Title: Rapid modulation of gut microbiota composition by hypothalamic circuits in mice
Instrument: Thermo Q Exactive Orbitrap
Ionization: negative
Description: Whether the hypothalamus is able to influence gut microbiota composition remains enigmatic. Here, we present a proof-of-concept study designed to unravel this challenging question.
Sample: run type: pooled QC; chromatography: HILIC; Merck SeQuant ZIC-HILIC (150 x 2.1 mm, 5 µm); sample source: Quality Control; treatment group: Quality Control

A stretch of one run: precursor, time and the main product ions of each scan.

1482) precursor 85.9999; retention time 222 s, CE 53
57.9514 | 6
60.0755 | 6
61.8234 | 5
63.4163 | 6
70.3954 | 6
78.6100 | 6
86.0001 | 100

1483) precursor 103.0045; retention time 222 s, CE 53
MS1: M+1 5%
55.1751 | 8
59.0138 | 100
61.9884 | 38
85.5293 | 9
87.2040 | 8
88.1208 | 10

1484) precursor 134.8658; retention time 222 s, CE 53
65.0144 | 6
66.0098 | 6
89.0249 | 34
92.0261 | 18
94.1136 | 7
134.8668 | 100

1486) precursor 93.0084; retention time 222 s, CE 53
64.0068 | 29
65.0146 | 64
65.9985 | 26
93.0105 | 100

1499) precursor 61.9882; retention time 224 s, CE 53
61.9884 | 100

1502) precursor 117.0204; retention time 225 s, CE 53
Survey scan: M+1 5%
74.9303 | 44
75.6691 | 41
87.3409 | 48
91.9905 | 100

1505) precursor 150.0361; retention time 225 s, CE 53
54.4190 | 38
55.6808 | 43
91.9892 | 100
106.0062 | 72
144.2215 | 43

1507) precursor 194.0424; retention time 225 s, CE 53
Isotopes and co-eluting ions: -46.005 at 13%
57.0844 | 7
61.9884 | 100
91.9892 | 14
91.9940 | 11

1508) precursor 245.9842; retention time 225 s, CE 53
61.9884 | 100
91.9908 | 20
134.0683 | 11
135.9130 | 10

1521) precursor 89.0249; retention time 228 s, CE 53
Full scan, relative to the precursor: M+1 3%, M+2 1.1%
71.0140 | 3
87.0095 | 1
89.0251 | 100

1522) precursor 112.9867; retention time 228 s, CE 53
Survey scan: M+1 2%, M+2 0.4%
68.9958 | 100
112.9867 | 4

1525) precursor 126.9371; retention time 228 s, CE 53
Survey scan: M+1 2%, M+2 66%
51.9604 | 14
56.0768 | 12
82.9467 | 100
91.9884 | 45
91.9947 | 27
99.0013 | 15

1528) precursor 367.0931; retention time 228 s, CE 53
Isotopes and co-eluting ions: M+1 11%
61.9882 | 62
68.9959 | 100
91.9927 | 67
99.0574 | 54

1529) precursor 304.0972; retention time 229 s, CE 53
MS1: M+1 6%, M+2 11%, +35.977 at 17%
51.3041 | 13
51.3770 | 12
53.3671 | 12
85.6901 | 17
89.7626 | 15
91.9909 | 100
92.8097 | 14
99.0580 | 18
209.4256 | 16
259.3572 | 19

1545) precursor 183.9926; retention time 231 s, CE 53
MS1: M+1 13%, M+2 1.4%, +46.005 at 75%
68.9958 | 100
69.9992 | 56
91.9916 | 16
112.9871 | 8
113.9903 | 29

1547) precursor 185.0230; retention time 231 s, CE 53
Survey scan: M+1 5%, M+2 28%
62.9770 | 32
68.9959 | 100
114.5124 | 41
138.0968 | 41
150.2269 | 43

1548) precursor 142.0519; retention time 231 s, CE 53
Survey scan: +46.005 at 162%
52.0014 | 24
70.8763 | 24
91.9892 | 100
99.9269 | 39

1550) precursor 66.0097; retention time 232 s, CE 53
57.7213 | 2
66.0098 | 100

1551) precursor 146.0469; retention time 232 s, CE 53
53.9305 | 96
60.2425 | 86
62.1223 | 76
67.2136 | 81
74.0251 | 100
82.1362 | 84
83.1525 | 89
90.5406 | 86

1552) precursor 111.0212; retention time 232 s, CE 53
59.9254 | 48
111.0213 | 100

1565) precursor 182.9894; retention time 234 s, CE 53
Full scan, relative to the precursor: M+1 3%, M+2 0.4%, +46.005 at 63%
68.9958 | 100
112.9871 | 23

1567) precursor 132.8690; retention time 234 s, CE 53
68.9959 | 90
91.9934 | 11
105.9348 | 9
112.9874 | 17
132.8692 | 100

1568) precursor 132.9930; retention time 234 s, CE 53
56.4132 | 9
61.8363 | 8
68.9958 | 100
72.6548 | 9
72.7473 | 9
112.9868 | 12

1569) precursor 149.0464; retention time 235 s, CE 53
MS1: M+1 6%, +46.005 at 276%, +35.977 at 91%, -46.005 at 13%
59.0138 | 43
91.9886 | 100
91.9948 | 64
134.0247 | 35

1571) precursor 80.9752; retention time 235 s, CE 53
53.5789 | 81
53.7859 | 82
61.7797 | 100

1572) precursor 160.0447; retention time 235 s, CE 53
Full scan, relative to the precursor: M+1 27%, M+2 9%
51.1907 | 81
57.7272 | 88
91.9890 | 100

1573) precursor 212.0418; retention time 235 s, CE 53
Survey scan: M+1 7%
56.1169 | 12
61.9884 | 100
63.4217 | 11
72.6971 | 11
85.6136 | 12
102.7235 | 12
105.1213 | 11
172.8083 | 13

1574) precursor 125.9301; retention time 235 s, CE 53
89.8785 | 40
93.9103 | 42
96.0586 | 41
125.9304 | 100

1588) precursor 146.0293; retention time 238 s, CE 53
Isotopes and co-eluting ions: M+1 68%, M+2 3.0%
54.9852 | 100
57.0377 | 84
74.8792 | 86
108.0255 | 93

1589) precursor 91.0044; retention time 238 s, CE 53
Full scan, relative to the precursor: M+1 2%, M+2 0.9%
54.2249 | 88
59.8588 | 100
66.1679 | 88
70.0594 | 89
72.0331 | 90

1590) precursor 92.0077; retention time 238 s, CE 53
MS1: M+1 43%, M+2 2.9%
56.4498 | 92
63.5473 | 92
65.3065 | 100
77.3260 | 87
80.4809 | 97
80.7087 | 93

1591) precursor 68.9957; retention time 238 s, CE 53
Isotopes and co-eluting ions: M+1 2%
50.6370 | 86
50.9073 | 81
52.0647 | 82
52.1437 | 84
52.8985 | 86
55.2092 | 98
56.3106 | 91
56.5779 | 89
56.8252 | 83
58.8727 | 88
59.2300 | 87
60.4013 | 94
60.7654 | 95
61.2004 | 83
64.2008 | 82
64.3712 | 100
66.7590 | 81
67.0622 | 100

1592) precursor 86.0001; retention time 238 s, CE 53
51.7169 | 8
52.9456 | 9
71.1375 | 8
86.0003 | 100

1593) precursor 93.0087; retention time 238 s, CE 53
64.0067 | 36
65.0146 | 95
65.9986 | 32
93.0103 | 100

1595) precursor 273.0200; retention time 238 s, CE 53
50.8942 | 16
53.9472 | 18
68.9959 | 100
97.9586 | 21
195.0929 | 30
208.7945 | 23
226.8821 | 23

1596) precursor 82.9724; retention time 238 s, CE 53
60.6072 | 100
76.1470 | 87
80.3270 | 92

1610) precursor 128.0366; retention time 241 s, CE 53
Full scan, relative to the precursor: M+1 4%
59.7319 | 15
66.8169 | 17
91.1955 | 18
128.0367 | 100

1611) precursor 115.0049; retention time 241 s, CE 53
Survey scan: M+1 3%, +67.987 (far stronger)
51.0450 | 28
71.0140 | 100
91.9881 | 69
91.9939 | 85

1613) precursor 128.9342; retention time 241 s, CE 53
53.9663 | 22
58.0666 | 24
84.9436 | 100
91.9905 | 43

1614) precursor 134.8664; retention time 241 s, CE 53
65.0148 | 16
89.0248 | 36
92.0264 | 24
134.8669 | 100

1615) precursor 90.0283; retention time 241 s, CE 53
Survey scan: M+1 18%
53.7860 | 26
54.8303 | 24
57.2652 | 27
62.7397 | 26
86.1607 | 30
90.0285 | 100

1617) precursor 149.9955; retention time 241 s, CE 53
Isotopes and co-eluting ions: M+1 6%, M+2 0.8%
69.0975 | 59
91.9922 | 100
95.3166 | 54
117.2261 | 60
123.2847 | 55
128.2764 | 57

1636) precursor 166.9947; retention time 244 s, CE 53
68.9959 | 100
73.9974 | 29
81.9929 | 32
91.9892 | 51

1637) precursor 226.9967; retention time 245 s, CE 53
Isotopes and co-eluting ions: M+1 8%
56.9237 | 50
91.9902 | 100
112.9883 | 52
139.8851 | 66
151.8611 | 53

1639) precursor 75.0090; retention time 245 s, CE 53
50.5417 | 20
54.5569 | 21
61.6861 | 23
64.0059 | 23
67.4432 | 24
71.6343 | 23
75.0092 | 100

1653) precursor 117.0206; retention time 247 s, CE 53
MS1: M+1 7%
73.0297 | 100
91.9925 | 21
99.0098 | 8
117.0208 | 31

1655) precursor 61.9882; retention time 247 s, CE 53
61.9884 | 100

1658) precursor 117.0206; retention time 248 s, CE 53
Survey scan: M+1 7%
71.0183 | 22
71.0232 | 18
91.9915 | 100
113.2150 | 25

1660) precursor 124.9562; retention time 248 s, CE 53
51.9139 | 11
54.5942 | 14
88.6320 | 13
91.9919 | 23
96.9611 | 100
101.5579 | 14

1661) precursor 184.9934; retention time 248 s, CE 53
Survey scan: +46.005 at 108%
68.9959 | 100
79.0991 | 46
91.9876 | 50
91.9929 | 60
111.8542 | 42
114.9910 | 49
127.0031 | 56

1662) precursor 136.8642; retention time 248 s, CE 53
59.4465 | 47
64.8923 | 47
70.4011 | 50
73.4808 | 48
75.4615 | 48
109.2057 | 56
133.3442 | 58
136.8639 | 100

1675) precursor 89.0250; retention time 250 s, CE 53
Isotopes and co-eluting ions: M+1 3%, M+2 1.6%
58.0106 | 1
71.0139 | 4
87.0095 | 2
89.0251 | 100

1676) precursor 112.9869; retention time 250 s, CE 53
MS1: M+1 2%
68.9958 | 100
91.9896 | 3
112.9871 | 4

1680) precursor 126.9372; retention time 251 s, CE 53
82.9468 | 100
83.0329 | 35
91.9876 | 78
91.9938 | 95

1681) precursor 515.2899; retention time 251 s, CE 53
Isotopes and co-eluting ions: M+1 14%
79.9578 | 100
80.9657 | 10
81.9536 | 60
82.9617 | 9
91.9886 | 12
91.9943 | 11
339.8613 | 7
388.9136 | 8
464.8279 | 9
504.0163 | 7

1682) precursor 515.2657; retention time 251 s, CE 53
59.0540 | 6
79.9578 | 100
80.9658 | 15
81.9538 | 63
82.9616 | 8
91.9877 | 14
91.9931 | 16
415.3752 | 8
426.3568 | 7

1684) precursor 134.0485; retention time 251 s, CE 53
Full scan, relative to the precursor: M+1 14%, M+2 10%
56.3971 | 74
59.8345 | 76
64.5790 | 72
66.7819 | 84
79.6691 | 78
80.6256 | 72
83.4562 | 98
94.5792 | 77
98.0297 | 89
106.0458 | 100
110.8642 | 89

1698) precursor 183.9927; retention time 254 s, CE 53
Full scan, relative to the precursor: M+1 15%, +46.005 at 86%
68.9958 | 100
69.9993 | 47
91.9928 | 8
112.9872 | 12
113.9903 | 23

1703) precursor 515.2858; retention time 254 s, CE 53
79.9577 | 100
80.9657 | 14
81.9536 | 90
82.9614 | 15
106.9823 | 11
108.9780 | 8
126.0047 | 7
144.0629 | 7

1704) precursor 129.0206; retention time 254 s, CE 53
55.3462 | 36
57.3182 | 40
64.0073 | 38
65.8377 | 45
66.5376 | 39
84.9437 | 85
85.2797 | 44
91.9907 | 100
114.7254 | 51

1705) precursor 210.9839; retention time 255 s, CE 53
64.6316 | 76
69.2074 | 100
78.1912 | 77
99.1908 | 93
110.2039 | 80
155.5225 | 83
160.7578 | 86
205.5324 | 97

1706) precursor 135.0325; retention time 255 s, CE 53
62.0672 | 82
89.0253 | 100
92.0264 | 90

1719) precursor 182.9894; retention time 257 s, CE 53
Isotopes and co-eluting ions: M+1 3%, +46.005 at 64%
68.9958 | 100
112.9869 | 23

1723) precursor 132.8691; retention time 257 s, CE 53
68.9957 | 100
91.9874 | 19
91.9937 | 33
112.9874 | 10
132.8688 | 65

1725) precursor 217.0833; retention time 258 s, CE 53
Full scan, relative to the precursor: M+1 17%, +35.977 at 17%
80.0381 | 59
91.9905 | 81
101.0730 | 100
105.9700 | 78

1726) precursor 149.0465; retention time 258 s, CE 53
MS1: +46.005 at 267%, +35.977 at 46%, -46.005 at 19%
73.3333 | 100
79.2326 | 94
85.9260 | 96
119.6639 | 100
132.3782 | 89
135.3388 | 97

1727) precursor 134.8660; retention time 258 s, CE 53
65.0146 | 26
66.8989 | 16
89.0253 | 45
92.0266 | 27
134.8672 | 100

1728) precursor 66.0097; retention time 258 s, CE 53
50.4463 | 2
53.5606 | 2
54.0441 | 2
66.0098 | 100

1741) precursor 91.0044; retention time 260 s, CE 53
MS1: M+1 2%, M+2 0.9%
57.1124 | 100
86.7118 | 99

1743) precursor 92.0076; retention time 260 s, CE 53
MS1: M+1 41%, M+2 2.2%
50.9681 | 78
52.1333 | 70
53.8367 | 86
60.5362 | 100
65.1697 | 79

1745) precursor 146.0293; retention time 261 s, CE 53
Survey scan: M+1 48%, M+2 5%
61.6159 | 83
64.0001 | 87
64.4393 | 100

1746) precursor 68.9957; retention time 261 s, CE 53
54.6637 | 100
66.3460 | 87

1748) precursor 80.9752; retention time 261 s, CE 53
57.2843 | 74
61.5213 | 87
61.8398 | 100
65.3265 | 72

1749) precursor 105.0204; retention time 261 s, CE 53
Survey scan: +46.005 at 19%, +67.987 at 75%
59.0143 | 26
72.9935 | 35
75.0091 | 29
91.9922 | 21
105.0209 | 100
